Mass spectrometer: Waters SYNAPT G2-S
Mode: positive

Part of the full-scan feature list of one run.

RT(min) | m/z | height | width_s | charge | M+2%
3.99 | 411.126 | 5.7e2 | 40 | - | -
4.05 | 318.169 | 1.1e3 | 28 | - | -
4.05 | 181.073 | 4.6e2 | 44 | - | -
4.05 | 102.013 | 3.7e2 | 32 | - | -
4.11 | 287.089 | 2.8e3 | 15 | - | -
4.11 | 209.049 | 2.2e3 | 16 | - | -
4.11 | 523.252 | 1.2e3 | 33 | - | -
4.11 | 351.140 | 1.1e3 | 45 | - | -
4.11 | 301.076 | 9.8e2 | 20 | - | -
4.11 | 321.169 | 5.3e2 | 33 | - | -
4.11 | 327.144 | 3.2e2 | 20 | - | -
4.18 | 457.205 | 2.8e3 | 20 | - | -
4.18 | 435.198 | 2.1e3 | 32 | - | -
4.18 | 263.066 | 1.5e3 | 40 | - | -
4.18 | 279.158 | 9.9e2 | 61 | - | -
4.18 | 187.149 | 6.0e2 | 28 | - | -
4.24 | 221.116 | 3.0e3 | 37 | - | -
4.24 | 185.117 | 1.7e3 | 21 | - | -
4.32 | 344.243 | 3.0e3 | 17 | - | -
4.32 | 413.141 | 1.9e3 | 33 | - | -
4.38 | 203.107 | 3.4e3 | 28 | - | -
4.38 | 205.123 | 3.3e3 | 20 | - | -
4.38 | 119.086 | 3.2e3 | 17 | - | -
4.38 | 177.127 | 3.0e3 | 28 | - | -
4.38 | 143.085 | 3.0e3 | 20 | - | -
4.38 | 183.116 | 2.9e3 | 20 | - | -
4.38 | 199.021 | 2.8e3 | 17 | - | -
4.38 | 401.088 | 2.8e3 | 12 | - | -
4.38 | 128.063 | 2.7e3 | 28 | - | -
4.38 | 189.127 | 2.6e3 | 17 | - | -
4.38 | 131.086 | 2.5e3 | 17 | - | -
4.38 | 187.112 | 2.2e3 | 12 | - | -
4.38 | 235.096 | 2.2e3 | 45 | - | -
4.38 | 109.102 | 1.9e3 | 20 | - | -
4.38 | 121.102 | 1.8e3 | 37 | - | -
4.38 | 157.102 | 1.8e3 | 20 | - | -
4.38 | 237.147 | 1.7e3 | 17 | - | -
4.38 | 145.064 | 1.7e3 | 28 | - | -
4.38 | 203.143 | 1.6e3 | 17 | - | -
4.38 | 171.117 | 1.6e3 | 28 | - | -
4.38 | 141.070 | 1.5e3 | 25 | - | -
4.38 | 155.086 | 1.1e3 | 40 | - | -
4.46 | 149.133 | 2.9e3 | 32 | - | -
4.46 | 175.112 | 2.1e3 | 15 | - | -
4.46 | 137.060 | 1.9e3 | 15 | - | -
4.46 | 195.137 | 1.9e3 | 25 | - | -
4.46 | 273.111 | 1.8e3 | 45 | - | -
4.46 | 393.148 | 1.6e3 | 20 | - | -
4.46 | 243.061 | 8.4e2 | 37 | - | -
4.46 | 353.158 | 7.0e2 | 37 | - | -
4.52 | 223.072 | 3.3e3 | 15 | - | -
4.52 | 233.154 | 2.1e3 | 17 | - | -
4.52 | 289.104 | 1.5e3 | 15 | - | -
4.52 | 460.105 | 1.3e3 | 28 | - | -
4.52 | 159.957 | 1.3e3 | 161 | - | -
4.52 | 144.992 | 1.0e3 | 175 | - | -
4.52 | 215.143 | 3.2e2 | 52 | - | -
4.58 | 209.939 | 6.5e2 | 141 | - | -
4.58 | 317.136 | 5.4e2 | 28 | - | -
4.58 | 261.131 | 4.1e2 | 20 | - | -
4.66 | 219.139 | 3.3e3 | 16 | - | -
4.66 | 205.123 | 3.3e3 | 16 | - | -
4.66 | 172.976 | 3.2e3 | 16 | 1 | -
4.66 | 163.112 | 3.1e3 | 16 | - | -
4.66 | 403.089 | 2.5e3 | 50 | - | -
4.66 | 223.132 | 2.5e3 | 16 | - | -
4.66 | 147.080 | 2.2e3 | 16 | - | -
4.66 | 292.076 | 2.2e3 | 20 | - | -
4.66 | 301.162 | 2.1e3 | 28 | - | -
4.66 | 181.122 | 1.7e3 | 45 | - | -
4.66 | 415.144 | 1.1e3 | 50 | - | -
4.66 | 232.997 | 6.7e2 | 37 | - | -
4.66 | 209.154 | 5.3e2 | 36 | - | -
4.72 | 279.120 | 2.5e3 | 13 | - | -
4.72 | 165.091 | 2.5e3 | 25 | - | -
4.72 | 122.028 | 7.9e2 | 16 | - | -
4.80 | 379.099 | 3.3e3 | 16 | - | -
4.80 | 191.142 | 3.2e3 | 21 | - | -
4.80 | 163.076 | 3.0e3 | 21 | - | -
4.80 | 130.050 | 2.7e3 | 16 | - | -
4.80 | 113.964 | 2.4e3 | 109 | - | -
4.80 | 407.167 | 2.1e3 | 28 | - | -
4.80 | 369.068 | 7.3e2 | 25 | - | -
4.85 | 486.233 | 1.7e3 | 32 | - | -
4.85 | 237.934 | 4.1e2 | 68 | - | -
4.85 | 410.184 | 4.1e2 | 23 | - | -
4.85 | 250.899 | 3.0e2 | 45 | - | -
4.93 | 265.144 | 3.4e3 | 12 | - | -
4.93 | 151.075 | 3.3e3 | 15 | - | -
4.93 | 247.133 | 2.7e3 | 15 | - | -
4.93 | 385.118 | 2.3e3 | 28 | - | -
4.93 | 450.233 | 1.7e3 | 25 | - | -
4.93 | 190.933 | 1.5e3 | 101 | - | -
4.93 | 275.129 | 1.2e3 | 16 | - | -
4.93 | 309.084 | 6.7e2 | 20 | - | -
4.93 | 130.967 | 6.3e2 | 163 | - | -
4.93 | 191.941 | 5.7e2 | 40 | - | -
4.93 | 208.943 | 5.6e2 | 71 | - | -
4.93 | 257.115 | 5.5e2 | 33 | - | -
4.93 | 371.204 | 4.6e2 | 28 | - | -
4.93 | 205.159 | 4.2e2 | 28 | - | -
4.93 | 179.066 | 3.4e2 | 45 | - | -
4.93 | 469.171 | 3.1e2 | 25 | - | -
4.99 | 289.102 | 2.7e3 | 12 | - | -
4.99 | 191.107 | 2.4e3 | 16 | - | -
4.99 | 177.055 | 2.1e3 | 25 | - | -
4.99 | 245.118 | 2.1e3 | 16 | - | -
4.99 | 149.096 | 2.0e3 | 16 | - | -
4.99 | 131.086 | 1.9e3 | 16 | - | -
4.99 | 153.019 | 1.8e3 | 25 | - | -
4.99 | 356.242 | 1.5e3 | 36 | - | -
4.99 | 417.237 | 1.4e3 | 20 | - | -
4.99 | 465.171 | 1.2e3 | 28 | - | -
4.99 | 517.074 | 1.1e3 | 25 | - | -
4.99 | 141.959 | 1.1e3 | 108 | - | -
4.99 | 532.028 | 1.0e3 | 25 | - | -
4.99 | 115.965 | 9.4e2 | 73 | - | -
4.99 | 179.034 | 8.8e2 | 25 | - | -
4.99 | 117.935 | 8.1e2 | 130 | - | -
4.99 | 167.107 | 7.5e2 | 16 | - | -
4.99 | 306.097 | 6.3e2 | 32 | - | -
4.99 | 167.917 | 5.7e2 | 100 | - | -
4.99 | 443.098 | 4.8e2 | 35 | - | -
4.99 | 223.907 | 4.3e2 | 56 | - | -
4.99 | 102.013 | 4.0e2 | 53 | - | -
4.99 | 221.114 | 3.8e2 | 25 | - | -
4.99 | 124.956 | 3.7e2 | 28 | - | -
4.99 | 120.081 | 3.5e2 | 20 | - | -
4.99 | 214.987 | 2.8e2 | 20 | - | -
5.05 | 137.988 | 2.6e3 | 182 | - | -
5.05 | 449.142 | 9.2e2 | 20 | - | -
5.05 | 523.082 | 8.4e2 | 25 | - | -
5.05 | 195.088 | 4.5e2 | 80 | - | -
5.05 | 101.940 | 2.7e2 | 28 | - | -
5.05 | 303.158 | 2.5e2 | 36 | - | -
5.13 | 114.972 | 5.2e2 | 113 | - | -
5.18 | 383.133 | 3.3e3 | 28 | - | -
5.18 | 429.172 | 3.2e3 | 16 | - | -
5.18 | 207.102 | 2.7e3 | 16 | - | -
5.26 | 217.158 | 2.3e3 | 16 | - | -
5.26 | 370.221 | 1.8e3 | 25 | - | -
5.26 | 236.939 | 7.1e2 | 49 | - | -
5.26 | 136.931 | 6.7e2 | 141 | - | -
5.26 | 222.156 | 2.6e2 | 25 | - | -
5.32 | 195.912 | 2.8e3 | 65 | - | -
5.32 | 239.059 | 1.3e3 | 48 | - | -
5.32 | 268.911 | 1.0e3 | 60 | - | -
5.32 | 245.076 | 9.0e2 | 28 | - | -
5.32 | 397.181 | 7.8e2 | 21 | - | -
5.32 | 151.922 | 7.5e2 | 71 | - | -
5.32 | 245.894 | 6.6e2 | 61 | - | -
5.32 | 263.124 | 4.4e2 | 40 | - | -
5.32 | 153.022 | 4.1e2 | 28 | - | -
5.40 | 165.091 | 2.7e3 | 15 | - | -
5.40 | 137.060 | 2.1e3 | 15 | - | -
5.40 | 133.065 | 2.0e3 | 20 | - | -
5.40 | 126.972 | 1.0e3 | 195 | - | -
5.40 | 423.164 | 4.2e2 | 20 | - | -
5.46 | 229.123 | 2.7e3 | 20 | - | -
5.46 | 273.221 | 2.5e3 | 12 | - | -
5.46 | 137.097 | 2.2e3 | 16 | - | -
5.46 | 473.198 | 1.6e3 | 23 | - | -
5.46 | 225.147 | 5.4e2 | 33 | - | -
5.46 | 275.164 | 3.6e2 | 43 | - | -
5.52 | 431.187 | 1.8e3 | 15 | - | -
5.52 | 316.210 | 1.1e3 | 33 | - | -
5.52 | 331.210 | 6.1e2 | 25 | - | -
5.52 | 194.120 | 5.1e2 | 33 | - | -
5.60 | 140.069 | 1.6e3 | 100 | - | -
5.60 | 112.956 | 7.3e2 | 73 | - | -
5.65 | 345.189 | 3.3e3 | 17 | - | -
5.65 | 158.962 | 8.5e2 | 25 | - | -
5.65 | 136.049 | 5.4e2 | 17 | - | -
5.65 | 131.951 | 4.0e2 | 76 | - | -
5.73 | 429.165 | 1.9e3 | 25 | - | -
5.73 | 304.082 | 1.0e3 | 17 | - | -
5.79 | 249.147 | 2.9e3 | 37 | - | -
5.79 | 191.143 | 2.7e3 | 25 | - | -
5.79 | 223.132 | 2.4e3 | 34 | - | -
5.79 | 367.172 | 2.0e3 | 50 | - | -
5.79 | 173.096 | 1.8e3 | 82 | - | -
5.79 | 179.070 | 1.7e3 | 37 | - | -
5.79 | 211.132 | 1.4e3 | 37 | - | -
5.79 | 167.070 | 1.2e3 | 29 | - | -
5.79 | 149.060 | 1.1e3 | 77 | - | -
5.79 | 141.984 | 5.3e2 | 25 | - | -
5.87 | 237.185 | 3.0e3 | 16 | - | -
5.87 | 530.248 | 2.9e3 | 16 | - | -
5.87 | 413.266 | 2.3e3 | 45 | - | -
5.87 | 345.206 | 1.9e3 | 34 | - | -
5.87 | 485.199 | 1.9e3 | 37 | - | -
5.87 | 195.101 | 1.4e3 | 45 | - | -
5.93 | 187.113 | 3.0e3 | 16 | - | -
5.93 | 213.127 | 2.6e3 | 29 | - | -
5.93 | 141.070 | 2.2e3 | 79 | - | -
5.93 | 309.132 | 2.1e3 | 24 | - | -
5.93 | 205.122 | 1.7e3 | 49 | - | -
5.93 | 236.168 | 1.5e3 | 37 | - | -
5.93 | 499.214 | 1.3e3 | 42 | - | -
5.93 | 215.106 | 1.3e3 | 34 | - | -
